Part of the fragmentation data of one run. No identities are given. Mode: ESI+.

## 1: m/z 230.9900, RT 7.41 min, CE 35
++ (5-25%): 147.0465	199.2325	202.9772
+++ (25-60%): 106.1402	138.8523	172.1907	183.9848	219.1203
++++ (>60%): 143.0642	171.1254	214.1901	215.2065

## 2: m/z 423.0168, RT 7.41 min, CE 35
+ (<5%): 242.9930	289.2745	310.3369	319.1423	346.9616
++ (5-25%): 231.0259	245.2355	269.9950	315.0903	316.8105	343.1870	363.1207	404.4280
++++ (>60%): 405.0739

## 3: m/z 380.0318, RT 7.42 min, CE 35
++++ (>60%): 311.9445

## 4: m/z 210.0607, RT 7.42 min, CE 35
++ (5-25%): 174.9671
++++ (>60%): 192.9390

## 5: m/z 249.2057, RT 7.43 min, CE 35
+ (<5%): 86.0966	133.0574	193.1826	240.2096
++ (5-25%): 101.0376	117.1448	175.0836	231.0564
+++ (25-60%): 114.9819
++++ (>60%): 173.0074

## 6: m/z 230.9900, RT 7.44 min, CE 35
++ (5-25%): 145.1341	158.9248	183.8588	185.0217
+++ (25-60%): 129.0797	194.8935	216.9981	222.0925
++++ (>60%): 138.1442	213.2189

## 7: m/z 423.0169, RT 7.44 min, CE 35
+ (<5%): 230.9799	268.8387	270.2555	301.9382	307.1119	386.8827	406.4297
++ (5-25%): 305.0797	316.9470	327.0423	352.0369	360.9649	377.2338
++++ (>60%): 404.9574

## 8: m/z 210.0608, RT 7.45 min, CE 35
++ (5-25%): 175.0125
++++ (>60%): 192.9406

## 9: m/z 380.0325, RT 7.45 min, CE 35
++++ (>60%): 311.9251

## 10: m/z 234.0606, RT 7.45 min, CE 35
+ (<5%): 148.1570	217.0760
++ (5-25%): 123.1422	150.1420	156.0502	170.2050	172.1799	180.1625	190.0667	198.2132	205.1586
+++ (25-60%): 188.1528	205.9995
++++ (>60%): 216.1298

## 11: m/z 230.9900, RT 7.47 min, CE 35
++ (5-25%): 127.1467
+++ (25-60%): 143.2889	161.2742	175.3672	216.8732
++++ (>60%): 135.5244

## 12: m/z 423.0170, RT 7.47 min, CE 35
+ (<5%): 193.0639	231.0385	260.0948	291.1401	343.3195	351.9420	362.9100	386.9695	406.4132
++ (5-25%): 270.2463	317.0869	326.9517	361.0801
++++ (>60%): 405.0597

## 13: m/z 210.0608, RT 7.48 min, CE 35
++ (5-25%): 175.0759
++++ (>60%): 192.9289

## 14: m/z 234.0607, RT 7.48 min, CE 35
++ (5-25%): 123.1321	138.0074	149.1845	170.1839	171.9905	174.1274	188.0666	190.1509	191.1699	198.0615	206.2202	217.1198	224.7908
++++ (>60%): 216.1182

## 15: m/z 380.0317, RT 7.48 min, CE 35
++++ (>60%): 311.9443

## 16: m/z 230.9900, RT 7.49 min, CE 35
+++ (25-60%): 117.1511	131.0121	188.2102
++++ (>60%): 145.0679	212.2308	212.9740

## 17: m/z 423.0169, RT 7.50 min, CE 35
+ (<5%): 270.2971	395.1192
++ (5-25%): 230.9433	252.1861	256.2196	316.9208	333.9789	351.6671	352.3362	358.9515	361.2088	386.9862	391.9182
++++ (>60%): 405.0939

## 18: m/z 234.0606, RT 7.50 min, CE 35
+ (<5%): 119.0895	149.8653	159.1601	172.1626
++ (5-25%): 164.1623	169.0994	180.0783	189.1641	190.1299	204.0665	206.0332
+++ (25-60%): 188.0728	216.9336
++++ (>60%): 216.0502

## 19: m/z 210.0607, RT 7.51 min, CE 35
++ (5-25%): 175.0987
++++ (>60%): 192.9683

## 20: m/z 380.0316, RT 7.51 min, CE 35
++++ (>60%): 311.9673

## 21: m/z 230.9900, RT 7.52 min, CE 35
+++ (25-60%): 158.8947	189.1830
++++ (>60%): 213.1050

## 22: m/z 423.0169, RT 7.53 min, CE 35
+ (<5%): 236.7353	270.2938	291.2865	306.8367	333.9993	335.0519	354.8357	379.1565	394.2838
++ (5-25%): 230.8797	317.0470	377.2397
++++ (>60%): 404.9606

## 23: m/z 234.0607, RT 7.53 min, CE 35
++ (5-25%): 100.1180	119.1223	138.0387	171.9552	173.0724	180.0369	188.1272	190.2086	192.1545	198.0879	217.0146	219.1488
+++ (25-60%): 206.1302
++++ (>60%): 215.9504

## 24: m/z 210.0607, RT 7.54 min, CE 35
++ (5-25%): 174.9683
++++ (>60%): 192.9818

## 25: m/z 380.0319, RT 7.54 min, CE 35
++++ (>60%): 311.9778

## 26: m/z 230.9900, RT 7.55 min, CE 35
++ (5-25%): 184.9648
+++ (25-60%): 173.2027	210.9699	214.0513
++++ (>60%): 171.1740	199.0157

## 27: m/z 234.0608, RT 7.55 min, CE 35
++ (5-25%): 86.0402	105.0446	145.9384	167.9906	178.1980	191.1891	207.0710	214.9061	224.9037
+++ (25-60%): 187.9545	190.1463	206.1028	217.2112
++++ (>60%): 216.2108

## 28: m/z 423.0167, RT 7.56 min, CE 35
+ (<5%): 355.0577	377.4055	379.1180	405.9020	407.3028
++ (5-25%): 231.0216	298.9475	316.9254	319.0046	334.1701	352.1963	361.0501	367.3320
++++ (>60%): 404.9416

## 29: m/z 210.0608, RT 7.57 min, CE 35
++ (5-25%): 174.9963
++++ (>60%): 192.9532

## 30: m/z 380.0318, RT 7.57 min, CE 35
++++ (>60%): 311.9080

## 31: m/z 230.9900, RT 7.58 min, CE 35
++ (5-25%): 195.1657	203.0273
+++ (25-60%): 171.1685	212.8889
++++ (>60%): 161.2095

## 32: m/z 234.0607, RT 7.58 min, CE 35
+ (<5%): 137.0912
++ (5-25%): 84.0071	100.1211	130.1056	138.1546	180.0883	188.1905	190.0814	191.9919	198.1111	206.0483	215.0478
+++ (25-60%): 217.0302
++++ (>60%): 216.1285

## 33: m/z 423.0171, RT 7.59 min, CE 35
+ (<5%): 231.2181	252.1740	307.2118	318.8623	361.0157	377.4209
++ (5-25%): 270.0764	317.0082	335.2840	342.9898	359.2090	387.0387	414.2830
++++ (>60%): 404.9934

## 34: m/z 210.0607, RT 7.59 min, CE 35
++ (5-25%): 175.0632
++++ (>60%): 192.8813

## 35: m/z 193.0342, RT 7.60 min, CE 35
+ (<5%): 137.1385	157.0735	165.1356
++++ (>60%): 174.9831

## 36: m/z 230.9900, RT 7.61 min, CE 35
+++ (25-60%): 187.0705	190.1383
++++ (>60%): 113.1400	131.0537	217.1822

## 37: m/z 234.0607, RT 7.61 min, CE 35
++ (5-25%): 82.0191	106.1149	107.1202	135.0571	138.0975	163.1282	173.2257	189.8809	192.1791	198.1886	217.0842
+++ (25-60%): 130.9846	206.2156
++++ (>60%): 216.1734

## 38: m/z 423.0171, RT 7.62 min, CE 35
+ (<5%): 185.1268	225.2249	231.0700	270.0343	306.8138	330.8824	335.2051	335.9396	354.9834	378.3125	406.2114
++ (5-25%): 352.1250	361.0266
++++ (>60%): 404.9508

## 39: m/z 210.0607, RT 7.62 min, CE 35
++ (5-25%): 175.0188
++++ (>60%): 192.9162

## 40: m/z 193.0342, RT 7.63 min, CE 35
+ (<5%): 151.1792
++ (5-25%): 147.1355
++++ (>60%): 174.9789

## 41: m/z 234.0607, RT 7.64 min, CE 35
+ (<5%): 111.1454	135.0185	191.1415
++ (5-25%): 118.9892	156.0131	164.2055	166.2049	187.1015	188.0603	190.1308	198.1192	220.1391
+++ (25-60%): 206.2328
++++ (>60%): 216.1428

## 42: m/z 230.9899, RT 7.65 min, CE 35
++ (5-25%): 105.0896
+++ (25-60%): 124.8935	126.9954	147.1243	212.9580	213.9427
++++ (>60%): 187.1191

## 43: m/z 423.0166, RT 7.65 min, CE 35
+ (<5%): 229.1854	235.1552	245.3089	252.1564	262.1422	362.7159	394.3456
++ (5-25%): 270.2177	317.0097	352.1675	354.9336	358.7593	360.9164
++++ (>60%): 405.0329

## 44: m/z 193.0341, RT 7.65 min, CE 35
++ (5-25%): 146.9957	165.1431
++++ (>60%): 175.0056

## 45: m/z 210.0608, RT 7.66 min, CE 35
++ (5-25%): 175.0294
++++ (>60%): 192.9545

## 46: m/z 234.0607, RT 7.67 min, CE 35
+ (<5%): 84.0480	146.9225	193.0625	213.1615
++ (5-25%): 106.1467	109.1362	111.0774	121.0239	135.1008	165.1007	191.1590	217.0658
+++ (25-60%): 188.1674
++++ (>60%): 216.0567

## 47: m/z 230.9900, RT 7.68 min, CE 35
+++ (25-60%): 114.3717	213.4820
++++ (>60%): 79.9909	123.2985	138.3669	143.2370	212.0125	214.2676	215.5468

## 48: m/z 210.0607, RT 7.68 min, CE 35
++ (5-25%): 175.1172
++++ (>60%): 192.9253

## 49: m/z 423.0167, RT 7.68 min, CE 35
+ (<5%): 191.8170	215.2359	234.1408	302.1679	335.1845	352.2306
++ (5-25%): 230.9630	252.1739	265.1652	270.0818	317.1462	358.7239	387.1583
++++ (>60%): 404.9835

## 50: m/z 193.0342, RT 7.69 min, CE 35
+ (<5%): 129.0433	133.0688	165.1738
++ (5-25%): 146.9681
++++ (>60%): 175.0420

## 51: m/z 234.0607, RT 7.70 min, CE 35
++ (5-25%): 128.0147	147.1034	148.1143	152.0728	160.0631	168.9876	188.1387	193.1643	198.0677	202.1655	206.0288	217.2010	219.2424
++++ (>60%): 216.1440

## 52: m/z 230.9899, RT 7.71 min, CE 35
+++ (25-60%): 113.0118	147.0905	159.3281	185.3550	189.2478	212.1494
++++ (>60%): 175.2822	213.7170

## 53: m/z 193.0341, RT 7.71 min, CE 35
+ (<5%): 121.1155	151.1406
++ (5-25%): 147.1172	164.9366
++++ (>60%): 175.0251

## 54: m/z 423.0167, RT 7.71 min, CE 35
+ (<5%): 224.9112	252.1100	260.0728	271.0912	294.0453	298.9500	318.6745	352.2901	386.0371
++ (5-25%): 231.0578	287.1134	317.0656	377.1165
++++ (>60%): 405.0994

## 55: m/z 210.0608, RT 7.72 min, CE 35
++ (5-25%): 174.9811
++++ (>60%): 192.9135

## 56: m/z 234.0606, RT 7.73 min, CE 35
++ (5-25%): 130.0565	138.0798	150.0937	165.9095	170.1675	174.1140	177.2101	188.0415	190.0133	192.1610	205.1856	217.0262
+++ (25-60%): 206.0391
++++ (>60%): 216.1376

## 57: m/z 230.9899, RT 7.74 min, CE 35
+++ (25-60%): 171.0678	213.2410
++++ (>60%): 161.3636

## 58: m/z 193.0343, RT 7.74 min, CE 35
+ (<5%): 149.1633
++ (5-25%): 147.0511	165.1144
++++ (>60%): 174.9844

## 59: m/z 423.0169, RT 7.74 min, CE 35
+ (<5%): 230.0336	242.8891	276.1447
++ (5-25%): 312.3726	316.8334	327.1438	332.6503	335.0276	352.1315	358.7239	360.8956	377.3297	386.9261
++++ (>60%): 404.9337

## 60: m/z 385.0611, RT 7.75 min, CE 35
+ (<5%): 340.9536	366.9887
++ (5-25%): 129.1548	139.1098	146.9803	157.1257
+++ (25-60%): 174.9385
++++ (>60%): 193.0092

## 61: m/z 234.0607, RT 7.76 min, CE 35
++ (5-25%): 116.0526	118.0826	121.1174	128.1027	129.9979	131.0664	188.1772	191.1438	202.0059	217.1655
+++ (25-60%): 197.9220	206.2476
++++ (>60%): 192.2247	215.9513

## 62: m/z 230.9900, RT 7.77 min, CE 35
++ (5-25%): 199.3414
+++ (25-60%): 147.3892
++++ (>60%): 213.0068	214.0916

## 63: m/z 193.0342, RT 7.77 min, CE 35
+ (<5%): 136.9498	150.8915
++ (5-25%): 147.1789	165.0933
++++ (>60%): 175.0166

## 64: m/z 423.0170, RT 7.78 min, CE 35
+ (<5%): 261.1938	269.9482	289.1573	386.1530	390.8192	404.2508
++ (5-25%): 231.1168	252.1982	317.1320	361.0842
++++ (>60%): 405.0204

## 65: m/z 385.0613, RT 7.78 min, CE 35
+ (<5%): 169.0398	325.1344	339.3665	367.0386
++ (5-25%): 129.0982	138.9720	147.0775	157.0255
++++ (>60%): 175.0095	193.0789

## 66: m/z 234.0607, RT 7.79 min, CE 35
++ (5-25%): 127.1525	130.9328	148.1173	170.8833	175.1684	188.9733	189.9888	198.2270	200.0222	205.1260	217.0290
+++ (25-60%): 188.0132	206.0776
++++ (>60%): 216.0305

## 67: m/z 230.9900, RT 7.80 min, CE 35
++ (5-25%): 75.0707	185.1933	199.2431
+++ (25-60%): 160.9188	211.9978	213.0407
++++ (>60%): 203.1518

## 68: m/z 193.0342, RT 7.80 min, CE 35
+ (<5%): 165.0167
++ (5-25%): 147.0301
++++ (>60%): 174.9806

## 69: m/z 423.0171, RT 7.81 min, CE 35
+ (<5%): 187.2090	242.7381	295.3615	318.9871	355.0211	378.7264
++ (5-25%): 195.1753	231.0005	252.1960	269.9967	317.0723	352.0811	361.1695
++++ (>60%): 404.9646

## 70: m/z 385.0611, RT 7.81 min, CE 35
+ (<5%): 366.9825
++ (5-25%): 128.8973	139.0203	147.1313	156.9388
+++ (25-60%): 174.9403
++++ (>60%): 193.0153

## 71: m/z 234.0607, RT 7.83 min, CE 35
+ (<5%): 137.9402	148.0492	169.0398	215.0958
++ (5-25%): 70.0822	144.0375	151.1189	174.1243	179.0933	188.0988	206.1777	216.8836
+++ (25-60%): 190.1013
++++ (>60%): 215.9856

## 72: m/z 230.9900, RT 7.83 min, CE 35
++ (5-25%): 109.3346	147.2493	171.4264	215.2362
+++ (25-60%): 156.2545
++++ (>60%): 142.8841	149.5060	160.2923	213.3066

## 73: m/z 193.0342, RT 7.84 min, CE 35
+ (<5%): 117.0533	164.9851
++ (5-25%): 147.0289
++++ (>60%): 174.9174

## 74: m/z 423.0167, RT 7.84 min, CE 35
+ (<5%): 181.2321	186.9277	317.2617	343.1113	414.3366
++ (5-25%): 190.9136
++++ (>60%): 404.9505

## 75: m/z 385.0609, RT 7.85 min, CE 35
+ (<5%): 135.1635
++ (5-25%): 129.0512	147.0525	157.0642
+++ (25-60%): 175.0801
++++ (>60%): 192.9817

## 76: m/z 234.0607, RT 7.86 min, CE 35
++ (5-25%): 85.9530	93.0905	107.0919	204.9480
+++ (25-60%): 116.0297	176.1545	190.1079	191.1571	193.1705	217.2237
++++ (>60%): 188.2206	192.2078	197.9545	206.1275

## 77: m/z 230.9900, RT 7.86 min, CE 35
++ (5-25%): 147.0739
+++ (25-60%): 213.8997
++++ (>60%): 140.8339	155.9782	199.1253	213.0447

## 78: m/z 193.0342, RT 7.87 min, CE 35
+ (<5%): 137.1279	151.0435	157.1873	165.0148
++ (5-25%): 147.0278
++++ (>60%): 174.9369

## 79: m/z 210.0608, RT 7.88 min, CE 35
++ (5-25%): 175.0191
++++ (>60%): 192.9513

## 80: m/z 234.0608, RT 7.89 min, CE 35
++ (5-25%): 85.9457	118.8655	124.0367	134.9756	172.0232	180.0639	189.0659	192.1785	205.0120
+++ (25-60%): 188.0325	190.1035	206.1592	217.2112
++++ (>60%): 216.2437

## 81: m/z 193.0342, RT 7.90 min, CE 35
+ (<5%): 165.1328
++ (5-25%): 147.1440
++++ (>60%): 174.9958

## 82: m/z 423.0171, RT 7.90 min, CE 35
+ (<5%): 177.1861	185.2384	230.9475	321.3289	334.9237	353.7570	361.1410	386.4625
++ (5-25%): 212.1487	270.2700	317.0670	343.1737	354.8253
++++ (>60%): 405.1008

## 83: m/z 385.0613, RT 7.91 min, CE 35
+ (<5%): 146.9614
++ (5-25%): 129.1057	139.1337	367.0096
+++ (25-60%): 175.0326
++++ (>60%): 192.9683

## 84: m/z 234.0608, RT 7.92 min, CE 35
++ (5-25%): 93.0153	138.0658	150.0873	165.9772	174.2193	180.2129	188.1514	197.1433	207.0468	215.0267	217.0726
+++ (25-60%): 192.2148	206.0088
++++ (>60%): 216.0421

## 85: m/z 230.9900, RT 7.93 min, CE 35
++ (5-25%): 85.2807	121.2767	131.2653	167.1499
+++ (25-60%): 185.1642
++++ (>60%): 213.5605

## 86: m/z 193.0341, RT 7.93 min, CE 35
++ (5-25%): 147.0356	165.1295
++++ (>60%): 174.9552

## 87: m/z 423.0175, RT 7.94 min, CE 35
+ (<5%): 252.2353	293.9216	302.0823	306.0184	352.3900	386.3484	406.3671
++ (5-25%): 230.9823	237.1453	270.0588	316.7329	342.8459	361.0175
++++ (>60%): 405.0601

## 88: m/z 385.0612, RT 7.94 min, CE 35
+ (<5%): 139.0493	157.1147	367.0210
++ (5-25%): 129.0348	147.0757
+++ (25-60%): 174.9978
++++ (>60%): 192.9188

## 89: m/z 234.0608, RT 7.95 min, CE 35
+ (<5%): 219.2113
++ (5-25%): 69.9814	130.1261	160.1392	165.1488	177.0250	188.1412	189.1735	190.1562	198.0945	205.1094	217.2208
+++ (25-60%): 206.1811
++++ (>60%): 216.0900

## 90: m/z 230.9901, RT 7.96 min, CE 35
+++ (25-60%): 106.9044	161.0574	195.1876
++++ (>60%): 127.1132	203.1677

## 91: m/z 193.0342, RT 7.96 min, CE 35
+ (<5%): 157.0954	165.1819
++ (5-25%): 147.0730
++++ (>60%): 174.9417

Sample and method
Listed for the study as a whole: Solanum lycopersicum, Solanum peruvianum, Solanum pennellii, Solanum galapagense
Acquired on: LTQ-FT (Thermo Fisher Scientific)
Sample: tissue: fruit; organism: Solanum pennellii; cultivar: LA0716
Title: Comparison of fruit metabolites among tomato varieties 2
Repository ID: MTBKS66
